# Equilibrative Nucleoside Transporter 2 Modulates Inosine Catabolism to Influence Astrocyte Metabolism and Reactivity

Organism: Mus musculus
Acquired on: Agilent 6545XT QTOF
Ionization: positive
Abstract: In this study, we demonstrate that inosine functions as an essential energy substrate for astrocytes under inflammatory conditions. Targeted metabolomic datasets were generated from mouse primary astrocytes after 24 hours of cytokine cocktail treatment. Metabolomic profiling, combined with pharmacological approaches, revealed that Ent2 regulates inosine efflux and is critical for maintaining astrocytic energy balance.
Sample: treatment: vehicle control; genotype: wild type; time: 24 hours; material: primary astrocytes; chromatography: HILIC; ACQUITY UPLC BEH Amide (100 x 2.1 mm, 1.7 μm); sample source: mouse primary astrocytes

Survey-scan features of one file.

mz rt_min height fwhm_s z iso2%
153.091 0.12 3.0e2 4 - -
157.086 0.13 3.0e2 4 - -
78.956 0.13 2.6e2 5 - -
393.285 0.14 2.7e2 4 - -
449.357 0.18 2.5e2 4 - -
139.051 0.19 2.8e2 8 - -
139.094 0.21 3.0e2 10 - -
119.087 0.21 2.9e2 11 - -
195.137 0.21 3.0e2 5 - -
266.864 0.21 2.7e2 14 - -
74.096 0.23 4.0e2 42 - -
195.121 0.23 3.2e2 3 - -
113.115 0.27 3.2e2 11 - -
290.882 0.30 3.8e2 34 - -
118.122 0.31 2.6e2 3 - -
288.288 0.32 2.9e2 5 - -
449.357 0.34 2.6e2 9 - -
153.138 0.38 4.1e2 14 - -
142.035 0.38 3.5e2 3 - -
127.075 0.40 2.8e2 6 - -
79.054 0.40 2.7e2 8 - -
117.110 0.41 4.1e2 33 - -
485.428 0.41 2.6e2 7 - -
157.086 0.42 3.1e2 7 - -
195.138 0.47 3.6e2 3 - -
124.076 0.48 3.7e2 8 - -
288.288 0.48 3.0e2 12 - -
85.910 0.49 3.8e2 9 - -
153.091 0.49 3.2e2 12 - -
123.054 0.51 3.4e2 5 - -
399.346 0.51 3.3e2 6 - -
485.429 0.51 2.5e2 7 - -
274.910 0.53 3.4e2 4 - -
141.090 0.54 3.2e2 3 - -
109.064 0.55 3.2e2 2 - -
139.075 0.58 3.9e2 32 - -
195.137 0.58 3.0e2 4 - -
139.051 0.60 3.2e2 5 - -
391.283 0.61 3.1e2 3 - -
152.070 0.61 4.1e2 19 - -
393.285 0.61 3.2e2 13 - -
195.122 0.62 3.5e2 5 - -
122.096 0.63 3.5e2 18 - -
183.102 0.63 3.0e2 8 - -
119.087 0.63 2.4e2 2 - -
127.074 0.64 4.3e2 10 - -
125.071 0.66 4.1e2 13 - -
139.094 0.67 4.0e2 13 - -
143.117 0.70 3.0e2 3 - -
98.071 0.71 3.1e2 9 - -
274.909 0.75 2.9e2 10 - -
153.138 0.76 3.1e2 20 - -
110.096 0.79 4.0e2 43 - -
82.065 0.79 3.7e2 8 - -
85.910 0.79 3.2e2 8 - -
183.102 0.80 3.3e2 3 - -
142.035 0.81 3.5e2 3 - -
137.096 0.81 3.0e2 3 - -
752.401 0.81 8.1e2 2 - -
721.503 0.81 5.6e2 2 - -
115.076 0.81 4.9e2 39 - -
93.070 0.81 3.9e2 15 - -
125.071 0.81 3.8e2 5 - -
686.355 0.82 8.5e2 2 - -
97.065 0.82 8.1e2 32 - -
628.191 0.82 6.8e2 3 - -
680.478 0.82 4.3e2 2 - -
399.346 0.82 4.0e2 12 - -
485.109 0.82 3.9e2 2 - -
447.343 0.82 3.1e2 5 - -
663.450 0.82 3.0e2 2 - -
485.288 0.83 1.3e3 2 - -
167.054 0.83 1.2e3 3 - -
313.273 0.83 1.2e3 2 - -
445.118 0.83 1.1e3 3 1 -
281.050 0.83 1.1e3 3 - -
207.031 0.83 1.1e3 3 - -
149.045 0.83 9.3e2 3 - -
480.155 0.83 9.1e2 2 - -
389.110 0.83 8.1e2 2 - -
228.194 0.83 5.5e2 6 - -
224.063 0.83 5.3e2 2 - -
169.085 0.83 4.7e2 22 - -
107.085 0.84 7.4e2 4 - -
392.252 0.84 4.6e2 2 - -
142.122 0.84 3.1e2 5 - -
74.096 0.84 2.6e2 3 - -
91.054 0.85 1.0e3 2 - -
571.427 0.85 8.1e2 2 - -
549.414 0.85 7.5e2 2 - -
593.440 0.85 7.0e2 2 - -
840.905 0.85 6.6e2 10 - -
295.117 0.85 5.3e2 2 - -
397.200 0.85 4.0e2 2 - -
485.963 0.86 1.2e3 11 - -
719.928 0.86 1.0e3 10 - -
604.943 0.86 8.6e2 12 - -
1074.869 0.86 7.1e2 11 - -
489.957 0.86 7.1e2 12 - -
725.919 0.86 6.8e2 10 - -
606.940 0.86 5.6e2 10 - -
959.883 0.86 5.0e2 12 - -
251.998 0.86 1.0e3 15 - -
957.886 0.86 7.3e2 10 - -
387.192 0.86 7.0e2 2 - -
955.889 0.86 6.2e2 11 - -
1076.866 0.86 5.5e2 11 - -
1072.871 0.86 5.3e2 11 - -
842.901 0.86 3.4e2 9 - -
1191.850 0.87 2.9e2 6 - -
602.945 0.88 5.1e2 12 - -
1078.863 0.91 2.7e2 5 - -
142.035 0.91 2.6e2 4 - -
284.330 0.92 1.1e3 2 - -
59.049 0.93 9.6e2 2 - -
372.976 0.93 7.0e2 11 - -
245.135 0.93 6.8e2 2 - -
388.253 0.94 8.9e2 3 - -
160.050 0.94 8.5e2 10 - -
432.278 0.94 6.8e2 2 - -
253.995 0.94 6.2e2 9 - -
289.161 0.94 5.0e2 2 - -
476.305 0.94 4.9e2 3 - -
836.909 0.94 2.9e2 4 - -
124.024 0.95 9.5e2 4 - -
344.227 0.95 6.9e2 10 - -
349.182 0.95 4.7e2 2 - -
327.200 0.96 5.0e2 10 - -
143.018 0.96 4.8e2 3 - -
101.008 0.96 4.8e2 4 - -
163.959 0.96 4.5e2 3 - -
172.132 0.96 4.1e2 12 - -
179.937 0.96 3.7e2 6 - -
194.117 0.96 1.1e3 13 - -
82.998 0.96 1.0e3 4 - -
305.156 0.96 7.9e2 5 - -
473.263 0.96 6.8e2 15 - -
104.106 0.96 5.9e2 60 - -
152.070 0.96 5.6e2 13 - -
434.311 0.96 3.8e2 10 - -
74.096 0.96 2.5e2 3 - -
141.109 0.97 8.7e2 6 - -
129.102 0.97 5.7e2 18 - -
158.996 0.97 5.3e2 5 - -
122.096 0.97 2.8e2 9 - -
138.910 0.99 4.5e2 7 - -
146.164 0.99 2.9e2 4 - -
283.174 1.00 1.3e3 11 - -
300.201 1.00 4.1e2 10 - -
99.971 1.01 3.1e2 3 - -
134.118 1.03 4.6e2 9 - -
215.223 1.04 1.0e3 10 - -
203.222 1.04 7.6e2 8 - -
254.007 1.04 5.4e2 3 - -
404.087 1.04 3.5e2 7 - -
118.032 1.05 5.8e2 7 - -
129.138 1.05 5.6e2 9 - -
177.112 1.05 4.4e2 9 - -
202.179 1.06 6.5e2 13 - -
133.086 1.07 1.0e3 8 - -
79.054 1.09 2.6e2 7 - -
222.112 1.10 4.4e2 8 - -
259.966 1.11 3.8e2 6 - -
251.981 1.11 3.6e2 7 - -
227.223 1.12 1.0e3 13 - -
368.015 1.12 7.4e2 10 - -
130.159 1.12 6.9e2 15 - -
344.018 1.12 4.4e2 5 - -
227.176 1.12 4.4e2 6 - -
258.972 1.12 3.9e2 6 - -
386.083 1.13 1.0e3 6 - -
255.181 1.13 7.7e2 4 - -
157.095 1.13 7.6e2 6 - -
187.052 1.13 7.0e2 6 - -
158.027 1.13 3.3e2 7 - -
105.954 1.14 5.5e2 19 - -
90.935 1.16 3.3e2 10 - -
223.976 1.18 5.5e2 11 - -
109.064 1.19 5.9e2 3 - -
427.376 1.19 5.8e2 21 - -
228.195 1.19 4.7e2 12 - -
155.107 1.19 4.6e2 10 - -
281.137 1.19 3.5e2 5 - -
316.077 1.20 8.1e2 16 - -
285.035 1.20 3.3e2 4 - -
99.044 1.20 1.0e3 23 - -
95.086 1.21 1.2e3 9 - -
139.971 1.21 9.2e2 7 - -
215.126 1.21 9.1e2 7 - -
726.880 1.21 8.6e2 13 - -
728.877 1.21 7.2e2 11 - -
375.934 1.21 6.7e2 12 - -
492.916 1.21 5.1e2 20 - -
719.927 1.21 4.5e2 7 - -
179.105 1.21 4.4e2 2 - -
490.919 1.21 4.3e2 11 - -
489.957 1.21 3.9e2 6 - -
604.944 1.21 3.7e2 6 - -
747.810 1.21 3.1e2 5 - -
149.096 1.21 2.9e2 7 - -
